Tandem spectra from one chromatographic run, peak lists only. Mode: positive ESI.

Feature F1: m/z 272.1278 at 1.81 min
[84.9603,8.9]
[95.0863,2.0]
[192.9123,2.6]
[198.0915,36.8]
[199.0970,3.7]
[204.9347,2.4]
[226.0860,45.6]
[227.0924,7.0]
[232.9317,20.1]
[244.1001,8.5]
[250.9170,2.4]
[250.9420,12.0]
[272.1275,100.0]

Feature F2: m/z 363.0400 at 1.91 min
[57.0706,4.6]
[85.0766,4.8]
[208.0392,24.8]
[226.0534,14.0]
[335.0536,31.0]
[353.0587,100.0]
[354.0610,19.3]
[355.0637,4.2]
[363.0433,60.8]

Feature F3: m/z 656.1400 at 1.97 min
[69.9114,4.7]
[174.1627,5.1]
[207.0289,20.8]
[210.0890,100.0]
[228.0990,70.8]
[324.1275,4.9]
[342.1370,11.9]
[368.1167,10.8]
[386.1222,80.3]
[387.1297,6.7]

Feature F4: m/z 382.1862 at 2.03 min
[113.0250,5.5]
[131.0355,17.9]
[145.0513,20.9]
[159.0651,100.0]
[164.1093,38.8]
[176.1095,6.0]
[204.1029,5.6]
[272.0947,26.7]
[304.1212,18.3]
[318.1361,7.1]
[322.1696,29.5]
[350.1604,54.4]
[351.1679,7.7]
[382.1853,58.4]

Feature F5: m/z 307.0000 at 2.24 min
[306.9529,3.0]
[307.0016,100.0]

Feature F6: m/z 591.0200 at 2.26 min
[307.0015,100.0]
[308.0042,11.6]
[308.9984,21.6]

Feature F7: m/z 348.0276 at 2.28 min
[307.0015,100.0]
[308.0041,15.2]
[308.9984,33.0]

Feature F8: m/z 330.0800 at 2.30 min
[92.0503,6.6]
[108.0443,16.0]
[156.0112,100.0]
[157.0156,4.4]
[285.0194,48.1]
[286.0274,6.0]
[287.0171,14.7]

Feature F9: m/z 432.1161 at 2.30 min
[118.0580,2.4]
[122.0972,3.2]
[145.8405,2.9]
[150.0927,2.6]
[253.1359,3.9]
[254.1407,21.9]
[286.1295,21.2]
[428.1111,3.2]
[430.3925,3.1]
[432.1154,100.0]

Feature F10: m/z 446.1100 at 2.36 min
[74.8934,3.9]
[74.9826,3.7]
[92.9126,4.5]
[181.9300,4.9]
[184.0771,4.4]
[190.1003,4.7]
[253.1359,16.7]
[254.1429,22.7]
[286.1350,24.8]
[323.7783,4.9]
[446.1049,100.0]

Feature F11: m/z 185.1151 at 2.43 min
[55.9348,20.7]
[84.9596,100.0]
[90.9475,12.1]
[102.9702,25.3]
[105.9346,14.4]
[117.9795,12.0]
[123.9453,21.2]
[128.9507,17.3]
[143.9967,17.8]
[146.9613,14.1]
[162.0071,21.0]
[163.9400,30.8]
[181.9506,22.8]
[185.1147,22.0]

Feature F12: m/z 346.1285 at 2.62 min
[80.9484,5.1]
[147.1113,5.0]
[182.9146,4.3]
[188.1094,8.5]
[213.0831,4.7]
[214.0891,30.1]
[215.0912,5.3]
[228.1045,21.8]
[256.0992,16.9]
[300.0852,100.0]
[301.0949,23.3]
[318.0955,41.3]
[319.1034,8.2]

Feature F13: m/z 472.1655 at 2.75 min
[152.1085,5.6]
[225.1393,13.6]
[226.1472,6.8]
[253.1358,17.1]
[254.1449,20.2]
[269.1317,6.8]
[286.1360,7.0]
[337.2039,4.9]
[344.2352,4.9]
[444.1758,7.1]
[472.1653,100.0]

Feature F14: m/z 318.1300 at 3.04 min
[126.0113,4.5]
[142.0052,35.2]
[163.1003,11.5]
[189.9722,73.6]
[228.1050,4.3]
[272.0906,49.0]
[273.0969,5.3]
[290.1013,100.0]
[291.1047,19.1]
[318.1324,76.3]

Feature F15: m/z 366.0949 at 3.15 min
[77.9647,1.9]
[153.8771,2.2]
[184.0757,4.2]
[275.8913,2.3]
[313.7623,2.1]
[315.8901,9.0]
[325.8737,2.5]
[343.8859,12.3]
[366.0943,100.0]

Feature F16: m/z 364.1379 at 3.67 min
[190.1254,8.5]
[217.1095,18.4]
[218.1172,100.0]
[219.1207,14.1]
[224.9402,5.4]
[246.1524,6.9]
[318.1372,8.2]
[346.1278,23.6]

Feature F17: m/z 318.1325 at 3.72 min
[65.0011,7.0]
[73.0116,5.4]
[158.1470,7.1]
[216.1040,16.0]
[228.1047,14.0]
[244.0963,64.4]
[246.1122,100.0]
[247.1175,11.3]
[278.1920,9.6]
[297.2676,8.5]
[318.1329,81.1]

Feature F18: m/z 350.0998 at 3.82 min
[63.8942,6.9]
[128.9520,6.8]
[234.0666,9.9]
[276.9062,7.7]
[305.1303,15.1]
[347.9237,8.1]
[350.0996,100.0]

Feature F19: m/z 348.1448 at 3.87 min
[129.8575,4.2]
[218.1196,16.3]
[274.1104,6.0]
[291.8396,4.8]
[292.1207,7.7]
[320.1142,7.6]
[326.8820,6.3]
[348.1434,100.0]

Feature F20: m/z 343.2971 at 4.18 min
[240.2317,77.3]
[241.2355,10.9]
[268.0961,55.2]
[286.1065,26.5]
[298.0757,4.3]
[298.1063,100.0]
[299.1095,18.5]
[300.1268,4.8]
[316.1170,51.3]
[317.1197,9.7]

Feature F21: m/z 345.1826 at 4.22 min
[268.0700,5.0]
[268.0961,100.0]
[269.0993,21.3]
[286.1064,53.3]
[287.1147,10.7]
[298.1066,11.5]
[299.1093,11.4]
[300.1219,12.9]
[316.1220,5.9]
[317.1263,5.5]

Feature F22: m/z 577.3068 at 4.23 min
[105.0706,4.8]
[233.1364,10.6]
[278.1612,6.2]
[278.1891,100.0]
[279.1929,22.1]

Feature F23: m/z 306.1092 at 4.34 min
[53.9698,2.3]
[56.9172,2.2]
[84.9606,4.4]
[90.9772,3.3]
[132.9972,2.9]
[202.8983,12.6]
[210.9229,3.1]
[220.9058,48.1]
[238.9193,6.7]
[243.9247,11.3]
[255.8837,5.8]
[261.9352,3.0]
[266.9350,2.7]
[306.1089,100.0]

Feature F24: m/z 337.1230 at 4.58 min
[308.0883,4.4]
[309.0916,2.7]
[337.1231,100.0]

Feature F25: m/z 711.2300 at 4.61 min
[316.0847,14.7]
[334.0950,4.9]
[370.0591,5.2]
[398.0908,100.0]
[399.0938,21.5]
[416.1012,27.9]
[417.1044,6.3]

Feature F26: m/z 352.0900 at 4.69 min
[184.0756,6.6]
[230.1401,20.5]
[268.1010,19.2]
[286.1118,4.4]
[305.0861,19.9]
[312.9231,4.8]
[314.0923,14.5]
[316.0888,11.1]
[319.1025,25.2]
[328.1082,19.1]
[333.0758,6.3]
[333.1185,100.0]
[336.1249,5.1]
[342.1244,50.1]

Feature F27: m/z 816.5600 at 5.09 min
[86.0963,16.6]
[124.9998,5.0]
[146.9816,6.6]
[184.0732,100.0]
[185.0767,10.7]

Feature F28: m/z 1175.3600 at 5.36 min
[86.0964,28.2]
[124.9998,5.9]
[146.9817,44.2]
[184.0733,100.0]
[185.0792,4.5]

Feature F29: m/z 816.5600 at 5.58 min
[86.0963,15.1]
[124.9998,5.0]
[146.9817,4.4]
[184.0732,100.0]
[185.0768,10.1]

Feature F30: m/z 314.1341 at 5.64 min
[268.0960,100.0]
[269.0990,22.6]
[286.1064,56.2]
[287.1096,12.0]

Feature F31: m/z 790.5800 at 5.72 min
[71.0857,4.1]
[86.0964,17.2]
[124.9998,4.8]
[146.9817,12.8]
[184.0733,100.0]
[185.0768,19.3]
[186.0777,9.1]

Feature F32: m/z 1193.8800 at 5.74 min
[86.0963,35.4]
[125.0014,6.5]
[146.9818,42.7]
[184.0733,100.0]
[185.0791,6.0]

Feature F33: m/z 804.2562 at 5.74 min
[86.0964,13.0]
[146.9818,20.6]
[184.0733,28.5]
[237.0789,100.0]
[238.0798,17.5]
[239.0804,4.2]

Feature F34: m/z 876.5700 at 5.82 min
[86.0964,26.2]
[125.0008,4.3]
[146.9816,49.1]
[184.0733,100.0]
[185.0793,5.7]
[625.5204,4.5]

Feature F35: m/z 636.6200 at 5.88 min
[87.0449,7.2]
[250.2520,25.0]
[251.2589,5.4]
[252.2678,9.5]
[264.2412,4.8]
[264.2676,100.0]
[265.2714,20.3]
[282.2777,9.1]

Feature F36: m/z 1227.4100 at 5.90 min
[57.0705,4.1]
[67.0548,4.4]
[81.0703,4.7]
[86.0963,63.6]
[95.0864,4.4]
[146.9816,69.0]
[184.0732,100.0]

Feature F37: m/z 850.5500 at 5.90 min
[86.0963,29.3]
[125.0012,5.8]
[146.9816,26.1]
[184.0732,100.0]
[185.0763,8.3]

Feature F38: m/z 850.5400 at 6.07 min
[86.0963,30.7]
[125.0012,5.3]
[146.9817,40.0]
[184.0732,100.0]
[185.0780,4.0]
[599.5117,4.4]

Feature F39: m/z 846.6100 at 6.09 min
[86.0964,33.6]
[95.0864,4.2]
[146.9817,34.9]
[184.0733,100.0]
[185.0795,4.1]

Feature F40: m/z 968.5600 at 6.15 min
[52.9240,4.3]
[86.0963,68.8]
[146.9817,100.0]
[184.0746,13.3]
[225.0956,5.9]
[245.9503,5.6]
[257.9615,7.1]
[497.4679,6.5]
[649.5188,20.8]
[666.1710,7.2]

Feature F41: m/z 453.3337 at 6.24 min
[187.0364,100.0]
[188.0428,10.3]
[453.3336,27.0]

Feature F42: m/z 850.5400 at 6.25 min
[86.0964,35.1]
[87.1002,4.5]
[95.0859,4.3]
[146.9816,67.4]
[184.0732,100.0]
[185.0791,8.3]
[599.5101,7.5]
[600.5074,4.3]
[782.5771,6.2]

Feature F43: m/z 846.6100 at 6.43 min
[86.0963,28.3]
[146.9817,35.8]
[184.0732,100.0]
[185.0781,4.8]

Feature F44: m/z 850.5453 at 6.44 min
[86.0963,39.3]
[95.0863,7.3]
[146.9816,100.0]
[184.0733,81.2]
[577.5299,5.6]
[599.4977,13.4]
[723.5096,5.5]
[782.5816,8.0]
[783.5760,4.7]

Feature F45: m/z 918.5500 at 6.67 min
[83.0860,4.2]
[86.0964,39.9]
[95.0858,4.5]
[146.9816,100.0]
[599.5164,11.3]
[782.5808,11.9]
[783.5909,4.5]

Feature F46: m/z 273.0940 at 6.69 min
[87.0440,1.9]
[107.1480,1.8]
[183.8922,1.8]
[273.0937,100.0]

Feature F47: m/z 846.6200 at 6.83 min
[57.0705,4.6]
[71.0861,4.0]
[86.0963,29.5]
[146.9817,29.9]
[184.0732,100.0]

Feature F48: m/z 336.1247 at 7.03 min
[90.9765,29.2]
[158.9661,13.4]
[226.9522,3.4]
[310.0737,2.5]
[336.1198,100.0]

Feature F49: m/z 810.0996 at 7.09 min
[86.0963,18.1]
[124.9998,4.6]
[146.9817,19.3]
[184.0732,100.0]

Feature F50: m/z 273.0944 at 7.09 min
[87.0449,1.9]
[150.1045,1.8]
[214.9007,1.8]
[273.0934,100.0]

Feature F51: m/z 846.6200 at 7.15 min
[86.0964,34.9]
[146.9818,35.4]
[184.0732,100.0]

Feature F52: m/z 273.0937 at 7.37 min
[74.9839,1.2]
[87.0445,1.5]
[108.0168,1.7]
[150.1041,2.1]
[254.1744,1.6]
[273.0937,100.0]

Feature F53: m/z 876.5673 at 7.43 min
[86.0964,16.8]
[146.9817,39.5]
[184.0732,11.6]
[237.0788,100.0]
[311.0968,4.0]

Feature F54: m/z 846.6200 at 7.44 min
[86.0964,32.1]
[146.9818,34.3]
[184.0732,100.0]
[237.0825,8.4]

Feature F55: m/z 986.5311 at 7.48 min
[86.0963,32.3]
[95.0860,4.6]
[146.9817,100.0]
[577.5245,4.1]
[599.5062,6.0]
[723.4965,4.4]
[782.5773,10.5]

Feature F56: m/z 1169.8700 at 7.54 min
[86.0966,35.2]
[146.9836,55.1]
[184.0733,100.0]
[456.7589,4.3]
[552.0092,4.4]
[740.7558,4.6]

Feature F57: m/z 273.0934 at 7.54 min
[87.0449,1.7]
[150.1039,2.3]
[190.1973,1.8]
[273.0936,100.0]

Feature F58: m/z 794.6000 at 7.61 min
[57.0703,4.1]
[86.0964,31.6]
[95.0853,4.5]
[124.9998,4.3]
[146.9817,47.9]
[184.0733,100.0]
[185.0770,4.1]

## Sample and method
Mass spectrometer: Q Exactive
Study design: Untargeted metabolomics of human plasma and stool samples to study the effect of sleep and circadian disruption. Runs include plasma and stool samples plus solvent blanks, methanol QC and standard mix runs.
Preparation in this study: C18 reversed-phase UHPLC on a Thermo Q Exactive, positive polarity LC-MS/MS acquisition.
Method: C18 RP-UHPLC, positive mode, Q Exactive
Run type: standard
Study: ONR HumanStudy
